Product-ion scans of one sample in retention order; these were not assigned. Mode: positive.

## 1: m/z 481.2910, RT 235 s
strong (>30%): 452.307 152.036 463.280 157.081 311.191 417.271 161.075 171.097 159.096 110.046 445.268 481.298 175.091 173.077

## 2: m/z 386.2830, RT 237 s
strong (>30%): 214.164 168.155
medium (5-30%): 215.167 169.158

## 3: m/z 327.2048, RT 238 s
strong (>30%): 203.090 327.204
medium (5-30%): 226.141 175.093 227.127 133.079 159.059 161.075 188.067 157.082 215.089 145.043 121.075 171.061

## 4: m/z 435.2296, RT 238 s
strong (>30%): 199.040 435.230
medium (5-30%): 262.167 216.159 259.153 200.044 263.170
weak (<5%): 120.057

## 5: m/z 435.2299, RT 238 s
strong (>30%): 199.040 435.230
medium (5-30%): 259.153 200.044 262.167 216.159

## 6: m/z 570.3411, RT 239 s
strong (>30%): 570.340 451.279 102.029 423.284 433.268 469.291
medium (5-30%): 273.136 452.284 424.286 184.055 434.271 568.365 353.202 470.294

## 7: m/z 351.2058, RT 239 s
strong (>30%): 351.206
medium (5-30%): 161.114 349.188 105.043 159.096 225.145 197.113 333.196
weak (<5%): 143.062 333.163 127.009 332.252 123.056 179.049

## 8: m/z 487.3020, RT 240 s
strong (>30%): 433.268 161.076 451.279 145.079 95.058 337.207 121.077 173.078 405.274 133.077 119.060 233.138 173.114 159.096

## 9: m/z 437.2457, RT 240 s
strong (>30%): 437.246
medium (5-30%): 199.040 435.230
weak (<5%): 363.206 262.168 216.158 261.169 200.043 279.181 419.235 364.209 321.194 259.153 263.171

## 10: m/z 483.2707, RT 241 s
strong (>30%): 137.037 133.078 241.143 269.140 173.077 463.244 159.059 201.074 177.071 161.075 215.091 199.094 149.075 287.152

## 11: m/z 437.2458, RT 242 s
strong (>30%): 437.245
medium (5-30%): 199.040 435.228 363.205 435.194
weak (<5%): 214.999 261.167 279.182 262.168 200.044 419.232 364.209 133.078 95.057

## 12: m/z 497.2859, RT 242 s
strong (>30%): 216.098 171.097 125.072 230.114 159.096 199.094 161.076 198.086 447.248 249.135 175.092 187.093 173.077 133.078

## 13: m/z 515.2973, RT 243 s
strong (>30%): 161.076 437.264 173.076 125.071 95.058 283.157 187.093 185.077 317.166 285.173 300.162 227.127 216.098 199.094

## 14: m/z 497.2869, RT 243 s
strong (>30%): 273.172 171.096 147.094 301.169 201.073 95.059 125.072 161.076 259.156 173.078 233.138 199.094 175.093 121.077

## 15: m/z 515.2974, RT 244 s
strong (>30%): 285.172 233.138 109.075 187.094 173.075 145.079 161.076 95.058 121.076 171.097 159.097 135.057 201.110 185.078

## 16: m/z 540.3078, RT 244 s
strong (>30%): 198.106 154.113 540.307
medium (5-30%): 95.033 155.116 496.316 199.108 373.276 537.277 497.317 139.029
weak (<5%): 538.276

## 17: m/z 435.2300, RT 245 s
strong (>30%): 199.040 435.229
medium (5-30%): 214.998 306.158 260.151 299.154 363.208 133.078 259.154 119.061 147.095 264.181 200.043 307.158

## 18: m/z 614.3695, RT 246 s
strong (>30%): 160.040
medium (5-30%): 142.029 154.113 114.030 563.322 161.043 545.319 144.055 198.107 130.060 596.401 127.026 118.061 597.401

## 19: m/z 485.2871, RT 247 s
strong (>30%): 287.189 433.268 337.207 185.078 283.158 285.173 235.154 95.058 159.096 405.272 203.089 123.056 309.175 161.075

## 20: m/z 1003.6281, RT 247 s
strong (>30%): 433.269 485.287 467.277 467.309
medium (5-30%): 434.273 486.292 287.190 449.300 468.282 465.296 468.314 447.285 451.279 449.270

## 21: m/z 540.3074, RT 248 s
strong (>30%): 154.113 198.106
medium (5-30%): 95.033 540.310 233.139 199.109 496.320 373.277 498.334 524.339 155.117 111.030 538.355 185.078

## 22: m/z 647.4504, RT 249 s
strong (>30%): 335.210
medium (5-30%): 336.214 317.199
weak (<5%): 318.202

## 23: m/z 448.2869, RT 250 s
strong (>30%): 152.035
medium (5-30%): 309.174 433.268 337.206 311.189 185.078 199.095 253.145 225.112 123.056 159.059 415.256 405.272 165.108

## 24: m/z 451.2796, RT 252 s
strong (>30%): 152.035 451.280
medium (5-30%): 265.146 433.267 213.111 185.078 253.144 309.174 337.207 171.097 95.059 199.095 140.046 225.111

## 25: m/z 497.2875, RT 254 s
strong (>30%): 283.157 285.173 185.078 189.073 173.077 317.166 447.283 123.056 109.076 95.058 299.153 199.094 311.190 300.160

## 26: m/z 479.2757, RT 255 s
strong (>30%): 477.206 417.182 215.000
medium (5-30%): 418.187
weak (<5%): 147.095 133.078 196.987 161.112 203.162

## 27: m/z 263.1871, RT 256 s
strong (>30%): 147.095 161.112 133.078 119.061 203.162
medium (5-30%): 105.044 148.099 145.079 159.096 162.116 121.077 160.104 95.058
weak (<5%): 134.082

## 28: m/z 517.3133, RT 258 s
strong (>30%): 231.123 233.138 435.284 186.087 133.077 147.095 161.113 119.061 159.096 121.077 203.161 109.075 285.174 149.074

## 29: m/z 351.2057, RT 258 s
strong (>30%): 263.111
medium (5-30%): 351.205 205.103 107.060 349.161 349.190 163.090 249.128 181.065 180.120 335.180 167.088 206.105
weak (<5%): 269.090

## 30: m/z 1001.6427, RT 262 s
strong (>30%): 465.296 483.307 285.173 447.285 466.300
medium (5-30%): 484.311 448.289 437.300 286.177 301.205 467.303 351.224 233.139 485.315

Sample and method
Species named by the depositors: Several mushrooms species
Acquired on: impact HD
Setting: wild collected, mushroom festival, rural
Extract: methanol
Material: mushroom fruiting body tissue
Data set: Mount Pisgah Mushrooms 2019 Samples
